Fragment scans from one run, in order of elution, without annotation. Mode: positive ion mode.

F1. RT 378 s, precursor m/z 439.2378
439.241|100; 365.201|22; 177.977|15; 173.073|14; 98.980|14; 349.202|14; 339.222|13; 131.007|12; 167.109|12; 266.281|12; 395.140|12; 123.120|12; 315.140|12; 143.088|12; 175.145|12; 234.948|12; 149.019|11; 332.983|11; 169.191|11; 263.088|11; 363.177|11; 126.135|11

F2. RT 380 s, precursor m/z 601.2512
483.269|100; 104.105|92; 483.173|75; 571.760|75; 491.280|67; 596.068|67; 159.113|60; 507.232|60; 251.129|56; 270.984|56; 393.247|53; 207.126|52; 101.058|51; 263.175|51; 299.215|50; 539.263|50; 133.106|48; 237.030|48; 482.298|47; 121.098|45; 345.005|45; 482.355|45

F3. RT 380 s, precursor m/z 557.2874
313.271|100; 239.237|76; 137.135|27; 240.234|20; 314.278|18; 104.107|17; 331.286|16; 221.223|15; 315.272|12; 225.925|11; 467.191|11; 141.162|11; 222.231|11; 109.101|11; 257.246|11; 424.239|11; 155.183|11; 151.148|11; 275.255|11; 313.390|11; 291.153|10; 167.088|10

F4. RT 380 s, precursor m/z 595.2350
282.981|100; 535.226|87; 264.971|82; 377.021|74; 387.236|71; 425.207|59; 395.247|54; 123.116|50; 233.085|50; 269.009|49; 449.165|49; 467.269|49; 392.214|48; 482.268|47; 499.743|46; 215.025|44; 239.026|43; 265.959|42; 324.895|42; 358.034|40; 477.268|40; 104.106|40

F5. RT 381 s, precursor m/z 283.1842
162.944|100; 184.074|86; 104.107|74; 192.956|71; 181.964|57; 105.111|46; 136.930|44; 129.071|43; 125.000|43; 154.944|42; 112.990|40; 131.001|36; 118.921|32; 180.956|31; 140.923|29; 139.027|28; 261.087|28; 112.962|26; 172.019|24; 111.979|24; 210.970|24; 191.147|23

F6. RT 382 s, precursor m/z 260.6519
136.931|100; 118.921|54; 184.071|52; 154.941|43; 210.964|40; 162.945|35; 104.109|27; 192.956|24; 172.947|19; 121.018|19; 112.990|15; 228.977|14; 160.073|13; 180.958|12; 216.982|12; 212.978|11; 211.974|10; 157.945|10; 164.018|10; 184.947|10; 169.049|10; 179.976|10

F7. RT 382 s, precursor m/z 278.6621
192.955|100; 210.968|83; 136.930|76; 154.941|73; 228.976|44; 184.078|28; 162.945|28; 112.991|25; 172.951|20; 174.950|19; 180.958|16; 198.969|16; 118.919|15; 258.036|15; 146.023|13; 190.963|12; 129.007|12; 211.000|11; 104.108|11; 149.031|11; 208.969|10; 124.997|10

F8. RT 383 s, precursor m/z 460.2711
417.237|100; 176.992|77; 418.239|21; 195.002|14; 337.272|9; 120.967|9; 399.220|8; 145.999|8; 419.246|6; 346.960|6; 266.285|5; 158.983|4; 319.254|3; 368.229|3; 451.213|3; 403.823|3; 433.192|3; 460.273|3; 263.229|3; 177.994|2; 139.038|2; 111.014|2

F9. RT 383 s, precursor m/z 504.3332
445.268|100; 104.107|35; 446.271|35; 146.980|16; 106.066|7; 447.266|6; 461.266|6; 262.018|5; 482.259|5; 401.232|5; 185.995|4; 222.077|4; 446.326|4; 124.074|4; 73.977|4; 184.065|4; 105.111|4; 141.041|4; 224.005|4; 205.990|4; 330.164|4; 449.215|4

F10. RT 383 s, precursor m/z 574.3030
389.304|100; 390.308|25; 184.074|19; 135.116|6; 391.309|5; 121.101|5; 173.021|4; 119.087|4; 95.086|3; 203.181|3; 147.115|3; 402.296|3; 109.100|3; 117.068|3; 105.070|3; 445.274|3; 403.300|2; 175.151|2; 185.079|2; 260.048|2; 145.101|2; 98.986|2

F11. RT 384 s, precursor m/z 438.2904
266.283|100; 267.285|25; 284.293|22; 155.010|8; 364.258|6; 285.297|5; 365.260|3; 268.291|2; 98.984|2; 438.291|2

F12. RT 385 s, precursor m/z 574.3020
184.073|100; 389.305|48; 390.305|12; 173.019|10; 185.072|8; 445.270|5; 119.086|4; 107.085|4; 319.120|3; 418.976|3; 147.120|3; 121.105|3; 141.091|3; 260.057|3; 150.133|3; 260.098|3; 358.158|3; 446.271|3; 91.049|3; 106.053|3; 186.024|3; 221.226|2

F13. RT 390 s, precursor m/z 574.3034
389.305|100; 98.984|31; 184.077|27; 315.272|26; 390.304|18; 104.108|18; 260.055|17; 173.019|15; 159.121|14; 176.147|14; 307.178|13; 199.146|12; 287.275|12; 185.127|12; 106.051|11; 185.072|11; 105.069|11; 135.113|11; 161.140|11; 572.377|11; 103.048|10; 131.087|9

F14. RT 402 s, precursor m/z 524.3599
184.073|100; 392.888|12; 110.100|11; 236.917|10; 433.483|10; 235.199|10; 293.000|10; 111.117|9; 120.124|9; 184.144|9; 363.192|9; 127.039|9; 186.074|9; 342.886|9; 222.121|9; 335.253|9; 185.074|8; 233.033|8; 330.960|8; 437.312|8; 193.152|8; 285.274|8

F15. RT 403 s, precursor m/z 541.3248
329.196|100; 415.131|88; 399.034|74; 363.256|73; 498.498|73; 224.915|72; 369.201|71; 495.135|71; 311.125|69; 451.499|69; 277.135|68; 385.472|66; 424.973|66; 95.011|63; 424.472|62; 158.967|61; 200.948|60; 184.076|56; 193.089|56; 253.091|56; 327.208|56; 289.166|54

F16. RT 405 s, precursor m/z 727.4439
397.226|100; 204.110|62; 336.961|62; 548.307|59; 374.945|58; 366.198|57; 406.230|54; 575.234|53; 453.176|51; 528.864|51; 307.206|51; 385.234|51; 545.231|49; 577.059|48; 544.154|47; 621.120|47; 378.301|45; 384.172|44; 427.134|43; 413.215|40; 511.269|40; 315.038|39

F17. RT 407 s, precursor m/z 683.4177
363.188|100; 341.209|99; 365.211|84; 342.209|63; 596.744|61; 184.077|55; 526.409|53; 466.306|51; 226.949|50; 546.348|49; 145.047|46; 399.154|46; 367.216|45; 435.171|43; 533.244|43; 502.827|42; 440.881|41; 671.049|41; 546.599|40; 200.957|39; 673.422|39; 372.990|39

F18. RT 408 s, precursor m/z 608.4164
184.072|100; 104.107|11; 186.080|10; 506.298|6; 608.411|6; 200.955|5; 524.229|5; 293.157|4; 554.762|4; 329.210|4; 226.955|4; 185.075|4; 477.219|4; 507.310|3; 549.235|3; 562.325|3; 141.166|3; 346.192|3; 270.009|3; 336.931|3; 495.254|3; 503.251|3

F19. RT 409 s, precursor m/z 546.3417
487.278|100; 461.266|35; 104.107|28; 488.286|25; 341.308|21; 146.981|18; 443.257|12; 184.073|12; 342.311|10; 208.000|7; 185.128|6; 358.852|6; 206.957|5; 487.350|5; 167.042|5; 469.548|5; 189.985|5; 209.995|5; 220.945|5; 488.895|5; 307.154|5; 279.157|5

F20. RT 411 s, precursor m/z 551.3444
184.073|100; 342.307|47; 462.271|44; 461.258|41; 549.379|36; 548.289|34; 207.999|33; 168.938|32; 405.320|31; 385.476|30; 367.323|28; 306.858|27; 265.103|27; 423.252|27; 443.304|26; 128.035|25; 391.300|25; 404.480|25; 341.300|24; 311.143|24; 326.881|24; 329.177|24

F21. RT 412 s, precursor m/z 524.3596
184.073|100; 341.304|46; 104.108|14; 342.298|12; 149.131|11; 524.361|11; 185.077|11; 341.362|8; 267.279|8; 354.289|8; 281.132|7; 105.113|7; 98.986|7; 435.213|7; 106.050|6; 239.155|6; 194.122|6; 309.044|6; 202.059|6; 443.179|6; 222.890|6; 506.375|6

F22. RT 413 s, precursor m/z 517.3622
517.369|100; 104.106|10; 228.057|8; 235.132|8; 460.344|8; 197.078|8; 392.771|7; 158.960|7; 248.067|7; 289.120|7; 180.955|7; 185.109|7; 144.978|6; 248.936|6; 459.358|6; 132.099|6; 341.304|6; 443.313|6; 459.243|6; 186.993|6; 499.152|6; 356.169|6

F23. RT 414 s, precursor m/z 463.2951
294.315|100; 312.324|52; 463.300|45; 392.291|20; 461.336|14; 259.935|11; 209.079|11; 214.118|11; 127.080|10; 295.325|10; 261.046|10; 184.074|9; 391.325|9; 190.966|8; 406.301|8; 90.976|8; 224.033|8; 460.356|8; 262.937|7; 313.341|7; 142.029|7; 261.165|7

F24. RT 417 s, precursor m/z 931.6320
466.329|100; 467.332|16; 679.349|15; 107.972|12; 190.029|12; 522.836|12; 226.957|11; 826.121|11; 312.322|10; 456.763|10; 467.389|10; 129.986|10; 295.321|10; 216.923|9; 799.140|9; 469.336|9; 593.278|9; 468.334|8; 578.308|8; 98.986|8; 691.316|7; 664.810|7

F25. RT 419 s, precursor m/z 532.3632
473.299|100; 474.301|49; 104.107|33; 475.314|33; 107.970|22; 288.933|21; 254.997|20; 193.122|19; 532.356|19; 146.973|18; 357.247|18; 198.965|18; 220.939|18; 445.250|18; 204.002|18; 437.087|18; 146.990|17; 223.098|17; 333.895|17; 191.100|17; 194.990|17; 473.242|17

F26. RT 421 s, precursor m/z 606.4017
184.074|100; 606.398|14; 350.881|9; 320.187|8; 390.194|8; 459.297|8; 248.016|7; 376.151|7; 144.070|7; 361.283|7; 393.243|7; 123.116|7; 202.957|7; 341.270|7; 376.254|7; 291.234|7; 216.920|7; 484.871|7; 293.129|7; 329.217|7; 268.122|6; 328.203|6

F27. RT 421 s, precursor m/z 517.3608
294.893|100; 178.109|88; 395.444|88; 193.080|80; 461.227|79; 99.984|77; 319.159|73; 478.233|72; 226.949|71; 141.072|65; 471.295|63; 515.320|63; 171.109|60; 219.141|57; 379.288|57; 239.063|56; 355.162|56; 135.081|55; 196.059|55; 244.027|53; 203.059|52; 244.914|52

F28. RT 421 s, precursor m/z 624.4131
184.071|100; 399.255|26; 200.950|26; 294.941|21; 179.144|19; 534.066|19; 355.220|18; 543.805|18; 105.106|18; 464.348|17; 216.926|17; 238.082|17; 407.282|17; 135.000|16; 338.907|16; 350.891|15; 569.310|15; 622.032|15; 262.930|15; 590.401|15; 183.059|14; 225.103|14

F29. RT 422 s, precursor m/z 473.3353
200.056|100; 305.207|71; 177.168|65; 219.062|64; 399.193|64; 413.187|64; 221.129|61; 137.059|56; 331.126|56; 121.062|55; 163.150|55; 471.302|51; 272.168|47; 202.051|45; 290.159|45; 331.206|45; 267.116|44; 303.197|43; 319.163|43; 406.230|43; 308.907|40; 161.095|39

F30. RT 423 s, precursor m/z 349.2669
123.080|100; 293.209|80; 179.143|64; 294.209|44; 349.271|38; 135.079|29; 124.082|29; 135.119|28; 105.070|19; 109.068|19; 147.116|17; 161.134|17; 193.158|17; 275.198|15; 119.084|15; 136.085|14; 97.072|12; 307.228|12; 107.970|11; 149.093|11; 107.088|11; 121.104|11

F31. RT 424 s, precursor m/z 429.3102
90.977|100; 345.238|88; 387.201|80; 370.227|79; 193.055|76; 227.108|75; 352.150|75; 158.961|74; 184.065|74; 375.210|72; 311.285|70; 369.202|70; 131.095|67; 129.970|66; 303.097|64; 252.933|62; 254.134|61; 228.045|59; 360.002|59; 268.050|57; 385.163|54; 261.055|53

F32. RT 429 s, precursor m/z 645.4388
413.110|100; 104.105|96; 236.920|93; 262.920|90; 522.117|89; 316.187|87; 378.115|86; 132.106|83; 194.058|72; 184.074|70; 425.819|69; 133.104|66; 344.887|66; 473.289|65; 643.423|65; 252.145|62; 639.864|62; 643.312|62; 229.191|59; 292.925|59; 642.903|59; 393.216|56

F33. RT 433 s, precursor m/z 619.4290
540.020|100; 262.921|94; 399.177|82; 158.927|81; 356.897|79; 452.037|79; 123.938|75; 184.078|74; 617.410|74; 357.130|72; 575.158|72; 369.236|69; 356.213|68; 277.042|66; 434.212|66; 327.140|65; 265.138|63; 458.836|63; 500.958|63; 398.216|62; 445.931|60; 121.060|59

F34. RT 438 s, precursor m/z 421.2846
403.279|100; 353.207|40; 404.286|38; 332.191|38; 385.268|19; 403.208|13; 184.106|12; 131.002|11; 363.147|11; 205.112|11; 203.105|10; 241.058|10; 354.232|10; 354.210|10; 405.298|10; 141.086|9; 400.272|9; 419.196|9; 150.022|9; 376.303|9; 211.046|9; 251.154|9

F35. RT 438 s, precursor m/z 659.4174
353.210|100; 329.211|33; 330.212|13; 354.210|11; 355.211|9; 226.967|9; 470.856|7; 321.197|7; 221.185|7; 207.066|7; 221.117|6; 319.907|6; 537.357|6; 180.075|6; 327.926|6; 463.254|6; 356.364|6; 216.926|5; 327.141|5; 304.916|5; 659.427|5; 388.052|5

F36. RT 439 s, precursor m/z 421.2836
403.283|100; 404.283|30; 405.282|25; 142.976|19; 136.036|16; 149.021|16; 386.280|15; 197.119|15; 205.106|14; 353.204|14; 380.348|13; 120.092|13; 339.222|13; 199.139|12; 251.097|12; 286.921|12; 402.301|12; 361.151|12; 364.191|12; 147.046|11; 358.264|11; 419.282|11

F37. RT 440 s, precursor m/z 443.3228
98.988|100; 363.287|95; 150.014|89; 184.074|87; 331.275|87; 135.079|86; 331.214|84; 354.113|81; 201.164|79; 271.178|76; 417.275|75; 441.316|75; 341.215|73; 423.330|73; 371.216|71; 441.371|67; 315.158|62; 301.015|49; 184.211|43; 439.304|40

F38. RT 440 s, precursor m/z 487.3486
403.278|100; 368.197|67; 367.193|63; 300.673|51; 175.003|50; 232.945|49; 307.259|44; 115.073|41; 353.204|40; 245.154|39; 259.104|38; 471.293|37; 424.805|37; 426.830|37; 349.347|35; 461.223|35; 236.158|34; 314.794|33; 438.274|33; 385.215|33; 90.979|31; 174.132|31

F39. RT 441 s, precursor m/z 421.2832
403.280|100; 404.281|29; 213.074|13; 161.128|11; 382.166|11; 385.265|10; 361.264|10; 184.073|9; 375.297|9; 205.120|8; 331.257|8; 268.898|8; 272.092|8; 306.889|8; 405.304|8; 328.899|8; 363.289|8; 402.265|8; 419.301|8; 311.227|8; 401.292|8; 279.146|7

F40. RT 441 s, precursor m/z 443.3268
443.332|100; 198.073|18; 305.242|15; 261.107|13; 311.199|12; 184.071|12; 259.056|11; 267.083|11; 130.079|10; 171.115|10; 178.939|10; 220.939|9; 389.291|9; 321.160|8; 363.295|8; 265.135|7; 261.136|7; 371.166|6; 441.416|6; 438.719|6; 175.880|6; 121.101|4

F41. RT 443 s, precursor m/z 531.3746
220.930|100; 170.979|95; 172.053|93; 485.341|92; 362.851|87; 407.282|87; 427.233|87; 529.368|87; 293.126|85; 473.315|84; 475.335|84; 499.338|84; 296.941|82; 221.072|79; 198.048|75; 200.957|74; 240.999|74; 265.100|74; 319.248|74; 453.751|74; 298.930|72; 197.069|70

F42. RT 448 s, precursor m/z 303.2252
133.102|100; 105.070|83; 107.085|76; 131.085|74; 145.101|69; 147.119|61; 159.116|55; 91.053|53; 117.069|49; 121.100|46; 173.132|44; 134.102|41; 115.053|38; 123.116|37; 161.132|37; 135.116|35; 147.080|33; 148.119|32; 119.084|32; 135.929|27; 109.067|24; 243.173|24

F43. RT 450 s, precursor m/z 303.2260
147.117|100; 131.085|89; 121.101|70; 133.100|69; 105.070|69; 119.085|54; 145.101|54; 197.129|43; 107.088|41; 109.102|40; 93.068|37; 175.149|36; 157.101|34; 149.095|34; 159.115|33; 141.069|32; 120.089|31; 149.129|31; 117.071|29; 213.163|29; 95.086|29; 171.115|29

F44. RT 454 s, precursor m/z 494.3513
322.345|100; 217.932|16; 326.130|15; 433.168|15; 323.345|14; 310.876|14; 340.357|13; 372.006|12; 220.938|11; 327.216|11; 435.270|10; 351.224|10; 476.355|10; 341.347|10; 288.916|9; 315.186|9; 324.346|9; 420.315|9; 491.392|8; 323.400|7; 268.089|6; 226.143|6

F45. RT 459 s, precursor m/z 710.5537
355.223|100; 378.335|46; 379.225|29; 356.228|24; 379.340|13; 226.954|10; 353.215|8; 380.232|8; 357.231|7; 390.938|6; 430.876|6; 381.232|6; 135.002|6; 708.468|6; 380.289|6; 464.884|6; 478.860|6; 158.962|5; 417.234|5; 380.184|5; 435.852|5; 442.885|5

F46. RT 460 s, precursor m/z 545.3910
311.122|100; 443.270|86; 432.857|77; 341.325|74; 310.904|70; 135.005|68; 232.050|68; 324.880|65; 459.378|64; 542.308|64; 273.950|60; 386.864|60; 217.113|58; 317.203|58; 340.286|58; 523.322|58; 213.106|57; 291.156|56; 343.225|56; 415.228|55; 543.342|53; 273.183|51

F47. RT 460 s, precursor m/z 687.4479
355.224|100; 356.225|21; 158.965|12; 480.835|12; 627.362|11; 141.055|11; 282.324|11; 333.284|10; 366.884|10; 363.875|10; 404.900|9; 288.916|9; 184.087|9; 373.978|9; 381.236|9; 353.207|9; 600.795|9; 407.294|8; 485.336|8; 226.949|8; 372.901|8; 549.076|8

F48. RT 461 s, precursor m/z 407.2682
295.149|100; 283.107|65; 172.090|61; 296.156|56; 288.260|53; 301.281|53; 389.272|53; 235.132|52; 281.173|52; 181.078|51; 249.152|51; 273.187|51; 257.186|45; 377.071|43; 377.029|37; 319.220|36; 339.270|33; 208.081|28; 405.148|27

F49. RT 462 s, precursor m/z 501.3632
226.953|100; 288.920|71; 101.060|60; 302.052|59; 338.860|55; 421.845|52; 194.929|50; 278.911|44; 291.945|43; 433.206|43; 298.139|41; 407.214|40; 431.220|40; 158.963|39; 316.056|36; 433.359|36; 316.906|34; 355.234|33; 485.345|31; 441.346|30; 486.324|30; 439.270|28

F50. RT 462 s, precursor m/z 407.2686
281.180|100; 121.073|76; 303.239|69; 149.102|67; 137.003|47; 293.242|46; 319.227|46; 149.019|45; 357.285|45; 254.912|43; 296.161|42; 253.139|41; 137.133|40; 295.149|40; 293.102|39; 359.176|39; 363.181|39; 226.907|37; 182.936|33; 153.981|26; 166.133|23; 366.324|23

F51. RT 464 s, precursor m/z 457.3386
313.197|100; 455.195|100; 256.908|90; 349.213|83; 353.200|83; 437.183|83; 263.938|82; 399.237|78; 397.240|75; 317.196|70; 262.927|67; 372.172|67; 454.499|65; 412.306|63; 369.256|53; 322.074|47; 347.093|43; 441.500|42; 455.667|35

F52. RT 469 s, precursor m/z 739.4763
381.240|100; 382.243|42; 270.984|12; 382.851|11; 158.959|10; 246.943|10; 333.936|10; 383.239|9; 429.296|9; 378.317|9; 106.949|9; 737.476|9; 544.991|8; 211.144|8; 262.923|8; 384.243|8; 617.857|8; 129.991|8; 379.242|8; 466.882|8; 593.273|8; 621.394|7

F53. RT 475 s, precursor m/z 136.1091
121.088|100; 136.113|49; 120.081|27; 134.096|23; 121.053|17; 93.057|17; 91.057|17; 122.091|13; 132.079|12; 106.064|10; 119.058|9; 95.083|9; 118.068|9; 94.885|8; 133.094|8; 121.165|7; 120.124|6; 134.169|4

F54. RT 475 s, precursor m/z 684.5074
682.416|100; 118.074|90; 297.209|84; 325.207|71; 379.917|69; 681.462|68; 272.947|67; 184.074|64; 185.077|64; 330.909|63; 356.274|60; 411.183|60; 200.949|59; 325.268|55; 627.456|55; 261.062|54; 397.164|54; 503.425|53; 331.224|52; 197.086|51; 260.949|51; 385.176|49

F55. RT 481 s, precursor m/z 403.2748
385.272|100; 386.278|38; 363.288|24; 273.142|20; 385.330|11; 360.187|11; 209.107|11; 148.985|10; 165.121|10; 171.141|10; 105.068|9; 179.138|9; 344.994|9; 121.101|8; 364.825|8; 180.150|8; 145.102|8; 175.039|7; 207.132|7; 401.288|7; 278.910|7; 341.168|7

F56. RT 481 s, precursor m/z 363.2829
179.142|100; 123.080|16; 180.145|15; 193.156|8; 109.064|8; 147.116|6; 135.117|5; 109.101|4; 307.227|4; 95.085|4; 107.084|4; 331.267|3; 119.084|3; 136.084|3; 135.082|3; 303.274|2; 165.127|2; 149.132|2; 161.130|2; 251.201|2; 207.173|2; 137.096|2

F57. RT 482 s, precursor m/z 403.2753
385.270|100; 363.287|48; 386.272|37; 307.220|13; 387.279|13; 109.067|12; 384.418|10; 364.306|10; 356.142|10; 133.102|9; 248.167|9; 344.255|9; 364.283|9; 211.089|8; 165.167|8; 252.032|8; 275.197|7; 201.152|7; 383.179|7; 179.142|6; 132.964|6; 332.268|6

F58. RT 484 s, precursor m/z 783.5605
403.281|100; 404.284|33; 385.270|17; 387.271|12; 281.943|10; 375.932|10; 378.920|10; 587.282|10; 184.065|9; 374.890|9; 383.151|9; 514.884|9; 548.862|9; 374.941|9; 725.456|9; 446.898|8; 226.953|8; 571.222|8; 515.893|8; 601.444|8; 286.257|7; 405.289|7

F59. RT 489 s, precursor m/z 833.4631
830.588|100; 184.077|96; 515.278|76; 226.943|72; 426.846|71; 378.905|66; 574.218|61; 831.606|59; 425.934|58; 682.797|58; 725.805|58; 383.240|57; 216.935|56; 473.220|56; 455.127|54; 828.788|53; 622.803|52; 727.747|52; 831.506|52; 267.217|51; 444.273|51; 812.535|48

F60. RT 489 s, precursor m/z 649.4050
383.258|100; 239.962|19; 384.259|19; 333.245|12; 291.190|12; 289.143|12; 423.055|12; 461.368|12; 244.945|11; 437.416|11; 460.813|11; 447.900|11; 362.268|11; 381.241|11; 409.297|11; 591.432|10; 200.949|10; 371.178|10; 385.271|10; 473.935|10; 158.960|9; 183.060|9

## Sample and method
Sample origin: Acropora yongei
Acquired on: maXis
Study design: Acropora yongei corals were examined for changes in platelet-activating factor (PAF) and related lipids under tissue growth, shading versus higher UV light, and competitive interactions.
This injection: material: coral tissue extract; method: C18 UPLC, positive ESI, maXis Q-TOF; extract: 70% methanol
Title: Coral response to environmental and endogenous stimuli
